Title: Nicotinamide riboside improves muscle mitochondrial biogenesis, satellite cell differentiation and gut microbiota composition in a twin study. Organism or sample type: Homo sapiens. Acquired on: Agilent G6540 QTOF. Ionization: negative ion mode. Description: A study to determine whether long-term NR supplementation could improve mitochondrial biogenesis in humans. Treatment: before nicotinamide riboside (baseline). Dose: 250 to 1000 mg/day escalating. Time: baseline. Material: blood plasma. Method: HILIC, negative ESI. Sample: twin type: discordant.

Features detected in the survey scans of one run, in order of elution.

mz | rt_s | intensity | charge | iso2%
553.002 | 63 | 1.2e3 | - | -
588.999 | 63 | 1.1e3 | - | -
751.002 | 63 | 1.1e3 | - | -
745.006 | 63 | 1.1e3 | - | -
274.993 | 63 | 1.1e3 | - | -
228.992 | 63 | 1.1e3 | - | -
330.997 | 63 | 1.1e3 | - | -
803.005 | 63 | 1.1e3 | - | -
675.002 | 63 | 1.1e3 | - | -
659.002 | 63 | 1.1e3 | - | -
462.993 | 63 | 1.0e3 | - | -
795.004 | 63 | 1.0e3 | - | -
765.001 | 63 | 1.0e3 | - | -
365.001 | 63 | 1.0e3 | - | -
667.001 | 63 | 1.0e3 | - | -
771.006 | 63 | 1.0e3 | - | -
757.009 | 63 | 1.0e3 | - | -
718.999 | 63 | 9.8e2 | - | -
766.995 | 63 | 9.7e2 | - | -
819.008 | 63 | 9.6e2 | - | -
671.003 | 63 | 9.6e2 | - | -
657.002 | 63 | 9.5e2 | - | -
789.009 | 63 | 9.4e2 | - | -
734.999 | 63 | 9.4e2 | - | -
845.005 | 63 | 9.3e2 | - | -
867.006 | 63 | 9.2e2 | - | -
282.994 | 63 | 9.1e2 | - | -
222.983 | 63 | 8.8e2 | - | -
793.005 | 63 | 8.6e2 | - | -
915.011 | 63 | 8.5e2 | - | -
891.006 | 63 | 8.0e2 | - | -
625.000 | 63 | 1.3e3 | - | -
386.991 | 63 | 1.3e3 | - | -
511.000 | 63 | 1.2e3 | - | -
637.000 | 63 | 1.2e3 | - | -
627.001 | 63 | 1.1e3 | - | -
604.999 | 63 | 1.1e3 | - | -
677.001 | 63 | 1.0e3 | - | -
250.992 | 63 | 1.0e3 | - | -
817.001 | 63 | 9.8e2 | - | -
246.990 | 63 | 9.6e2 | - | -
875.002 | 63 | 9.5e2 | - | -
929.007 | 63 | 9.0e2 | - | -
897.006 | 63 | 8.4e2 | - | -
320.999 | 64 | 1.2e3 | - | -
749.003 | 64 | 1.0e3 | - | -
761.002 | 64 | 8.6e2 | - | -
871.016 | 65 | 7.9e2 | - | -
414.995 | 65 | 1.1e3 | - | -
777.017 | 65 | 8.9e2 | - | -
354.990 | 66 | 1.2e3 | - | -
801.010 | 66 | 8.3e2 | - | -
495.001 | 68 | 1.0e3 | - | -
230.990 | 68 | 1.1e3 | - | -
768.996 | 68 | 8.2e2 | - | -
356.991 | 69 | 1.2e3 | - | -
636.349 | 69 | 1.2e3 | - | -
473.001 | 69 | 1.1e3 | - | -
342.987 | 69 | 8.3e2 | - | -
322.994 | 69 | 1.1e3 | - | -
474.990 | 69 | 1.0e3 | - | -
623.005 | 69 | 9.0e2 | - | -
581.009 | 69 | 8.9e2 | - | -
524.335 | 70 | 1.1e3 | - | -
569.006 | 70 | 9.7e2 | - | -
593.003 | 70 | 9.7e2 | - | -
618.993 | 70 | 8.2e2 | - | -
424.993 | 71 | 1.1e3 | - | -
552.993 | 71 | 9.2e2 | - | -
683.007 | 71 | 8.8e2 | - | -
551.003 | 71 | 8.3e2 | - | -
775.013 | 71 | 8.2e2 | - | -
517.003 | 71 | 1.0e3 | - | -
480.992 | 71 | 9.2e2 | - | -
879.004 | 71 | 8.7e2 | - | -
739.003 | 71 | 8.5e2 | - | -
773.004 | 71 | 8.3e2 | - | -
394.991 | 72 | 1.2e3 | - | -
652.997 | 72 | 1.0e3 | - | -
484.992 | 72 | 9.7e2 | - | -
554.304 | 72 | 9.4e2 | - | -
539.005 | 73 | 1.0e3 | - | -
446.992 | 73 | 1.0e3 | - | -
404.994 | 73 | 9.0e2 | - | -
530.300 | 73 | 1.2e3 | - | -
342.990 | 73 | 1.0e3 | - | -
510.994 | 73 | 1.0e3 | - | -
1035.660 | 73 | 9.7e2 | - | -
727.002 | 73 | 9.0e2 | - | -
637.008 | 73 | 8.7e2 | - | -
672.995 | 73 | 8.5e2 | - | -
496.996 | 74 | 1.1e3 | - | -
450.999 | 74 | 1.0e3 | - | -
296.996 | 74 | 9.9e2 | - | -
599.002 | 74 | 8.5e2 | - | -
614.342 | 74 | 1.2e3 | - | -
354.998 | 74 | 9.9e2 | - | -
777.004 | 74 | 8.0e2 | - | -
454.998 | 75 | 1.1e3 | - | -
670.990 | 75 | 9.6e2 | - | -
656.317 | 75 | 9.5e2 | - | -
412.999 | 75 | 8.3e2 | - | -
312.990 | 75 | 8.2e2 | - | -
226.995 | 76 | 1.2e3 | - | -
392.995 | 76 | 1.2e3 | - | -
543.002 | 76 | 1.1e3 | - | -
558.329 | 76 | 1.1e3 | - | -
491.001 | 76 | 1.0e3 | - | -
930.997 | 76 | 8.3e2 | - | -
406.992 | 76 | 8.3e2 | - | -
360.999 | 76 | 8.2e2 | - | -
560.995 | 76 | 1.1e3 | - | -
511.000 | 76 | 9.5e2 | - | -
1111.693 | 76 | 8.8e2 | - | -
702.998 | 76 | 8.0e2 | - | -
597.000 | 77 | 9.4e2 | - | -
626.997 | 77 | 8.7e2 | - | -
586.314 | 77 | 1.1e3 | - | -
799.000 | 77 | 9.0e2 | - | -
526.998 | 77 | 9.0e2 | - | -
537.006 | 78 | 1.2e3 | - | -
426.988 | 78 | 1.1e3 | - | -
379.000 | 78 | 1.0e3 | - | -
428.996 | 78 | 9.4e2 | - | -
506.325 | 78 | 9.2e2 | - | -
386.989 | 78 | 9.1e2 | - | -
779.006 | 78 | 8.7e2 | - | -
710.992 | 78 | 7.9e2 | - | -
462.998 | 79 | 1.2e3 | - | -
366.998 | 79 | 1.1e3 | - | -
474.998 | 79 | 1.0e3 | - | -
657.007 | 79 | 9.7e2 | - | -
344.996 | 79 | 9.0e2 | - | -
619.005 | 79 | 8.6e2 | - | -
418.994 | 79 | 1.2e3 | - | -
522.997 | 79 | 1.2e3 | - | -
274.994 | 79 | 1.1e3 | - | -
550.997 | 79 | 1.0e3 | - | -
524.994 | 79 | 9.5e2 | - | -
761.008 | 79 | 9.0e2 | - | -
795.004 | 79 | 8.8e2 | - | -
737.013 | 79 | 8.7e2 | - | -
554.306 | 79 | 8.2e2 | - | -
248.998 | 79 | 8.1e2 | - | -
432.999 | 80 | 1.2e3 | - | -
500.997 | 80 | 1.2e3 | - | -
577.005 | 80 | 1.1e3 | - | -
599.005 | 80 | 1.1e3 | - | -
384.994 | 80 | 1.1e3 | - | -
434.997 | 80 | 1.0e3 | - | -
421.003 | 80 | 9.6e2 | - | -
478.992 | 80 | 8.9e2 | - | -
748.999 | 80 | 8.6e2 | - | -
344.981 | 80 | 1.2e3 | - | -
639.004 | 80 | 1.1e3 | - | -
637.002 | 80 | 1.1e3 | - | -
288.994 | 80 | 1.0e3 | - | -
569.000 | 80 | 9.3e2 | - | -
513.001 | 80 | 9.1e2 | - | -
645.002 | 80 | 8.7e2 | - | -
425.001 | 80 | 8.4e2 | - | -
517.000 | 81 | 1.1e3 | - | -
438.998 | 81 | 1.1e3 | - | -
302.990 | 81 | 1.1e3 | - | -
498.994 | 81 | 1.1e3 | - | -
362.996 | 81 | 9.9e2 | - | -
386.995 | 81 | 9.3e2 | - | -
494.992 | 81 | 9.2e2 | - | -
352.991 | 81 | 8.8e2 | - | -
921.008 | 81 | 8.5e2 | - | -
609.321 | 81 | 8.3e2 | - | -
449.000 | 82 | 1.2e3 | - | -
640.992 | 82 | 1.0e3 | - | -
695.005 | 82 | 1.0e3 | - | -
250.995 | 82 | 1.0e3 | - | -
542.994 | 82 | 9.5e2 | - | -
547.003 | 82 | 9.3e2 | - | -
723.005 | 82 | 8.5e2 | - | -
781.005 | 82 | 8.0e2 | - | -
485.002 | 82 | 1.3e3 | - | -
482.998 | 82 | 1.1e3 | - | -
1103.645 | 82 | 9.4e2 | 1 | -
705.004 | 82 | 8.8e2 | - | -
320.996 | 82 | 8.1e2 | - | -
444.994 | 83 | 9.5e2 | - | -
588.999 | 83 | 8.2e2 | - | -
1033.643 | 84 | 8.4e2 | - | -
526.317 | 84 | 1.1e3 | - | -
372.995 | 84 | 1.1e3 | - | -
677.002 | 85 | 1.0e3 | - | -
728.998 | 85 | 9.3e2 | - | -
561.000 | 85 | 9.1e2 | - | -
595.000 | 85 | 1.2e3 | - | -
318.991 | 85 | 1.1e3 | - | -
682.998 | 85 | 1.1e3 | - | -
336.994 | 85 | 1.1e3 | - | -
394.989 | 85 | 9.7e2 | - | -
607.001 | 85 | 9.1e2 | - | -
442.989 | 85 | 9.0e2 | - | -
714.999 | 85 | 8.9e2 | - | -
